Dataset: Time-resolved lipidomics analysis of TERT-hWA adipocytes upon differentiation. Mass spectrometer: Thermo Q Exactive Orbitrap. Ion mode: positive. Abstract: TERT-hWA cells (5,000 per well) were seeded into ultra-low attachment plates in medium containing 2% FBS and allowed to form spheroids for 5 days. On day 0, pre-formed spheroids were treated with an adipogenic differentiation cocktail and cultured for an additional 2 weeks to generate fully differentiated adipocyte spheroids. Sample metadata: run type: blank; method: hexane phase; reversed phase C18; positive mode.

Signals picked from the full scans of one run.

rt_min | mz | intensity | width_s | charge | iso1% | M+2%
18.37 | 317.3053 | 4.9e4 | 24 | - | - | -
18.37 | 263.0818 | 4.6e4 | 244 | - | - | -
18.37 | 368.8720 | 4.2e4 | 49 | - | - | -
18.41 | 923.7691 | 6.5e4 | 14 | - | - | -
18.41 | 918.8132 | 5.9e4 | 14 | - | - | -
18.41 | 448.3508 | 5.2e4 | 22 | - | - | -
18.46 | 740.6775 | 1.8e5 | 16 | 1 | 52 | -
18.46 | 745.6327 | 1.5e5 | 16 | 1 | 52 | -
18.46 | 777.8134 | 5.3e4 | 365 | - | - | -
18.46 | 288.1807 | 4.7e4 | 290 | - | - | -
18.46 | 332.9994 | 4.2e4 | 126 | - | - | -
18.51 | 920.7715 | 8.1e4 | 14 | - | - | -
18.51 | 283.1515 | 5.3e4 | 351 | - | - | -
18.51 | 330.3004 | 4.5e4 | 107 | - | - | -
18.51 | 368.2647 | 4.1e4 | 22 | - | - | -
18.55 | 335.1748 | 6.3e4 | 287 | - | - | -
18.55 | 615.5806 | 6.0e4 | 40 | - | - | -
18.55 | 701.4091 | 5.7e4 | 40 | - | - | -
18.55 | 271.0331 | 5.3e4 | 43 | - | - | -
18.55 | 672.7781 | 4.2e4 | 43 | - | - | -
18.59 | 429.2613 | 4.8e4 | 57 | - | - | -
18.59 | 338.2323 | 4.5e4 | 94 | - | - | -
18.59 | 488.9561 | 4.0e4 | 24 | - | - | -
18.64 | 853.6693 | 7.7e4 | 11 | - | - | -
18.64 | 571.4360 | 5.2e4 | 32 | - | - | -
18.64 | 385.1541 | 4.0e4 | 33 | - | - | -
18.69 | 987.6845 | 1.2e5 | 13 | 1 | 75 | -
18.69 | 1003.6587 | 9.9e4 | 11 | - | - | -
18.69 | 454.2933 | 4.9e4 | 48 | - | - | -
18.73 | 311.2561 | 7.0e4 | 453 | - | - | -
18.73 | 442.3026 | 5.9e4 | 48 | - | - | -
18.73 | 265.1422 | 4.3e4 | 230 | - | - | -
18.73 | 305.2456 | 4.2e4 | 30 | - | - | -
18.73 | 293.2097 | 4.2e4 | 22 | - | - | -
18.77 | 827.6536 | 9.6e4 | 16 | 1 | 62 | -
18.77 | 385.2353 | 4.6e4 | 113 | - | - | -
18.77 | 631.8100 | 4.5e4 | 300 | - | - | -
18.77 | 258.1705 | 3.9e4 | 19 | - | - | -
18.77 | 276.1195 | 3.8e4 | 21 | - | - | -
18.82 | 267.1206 | 5.4e4 | 298 | - | - | -
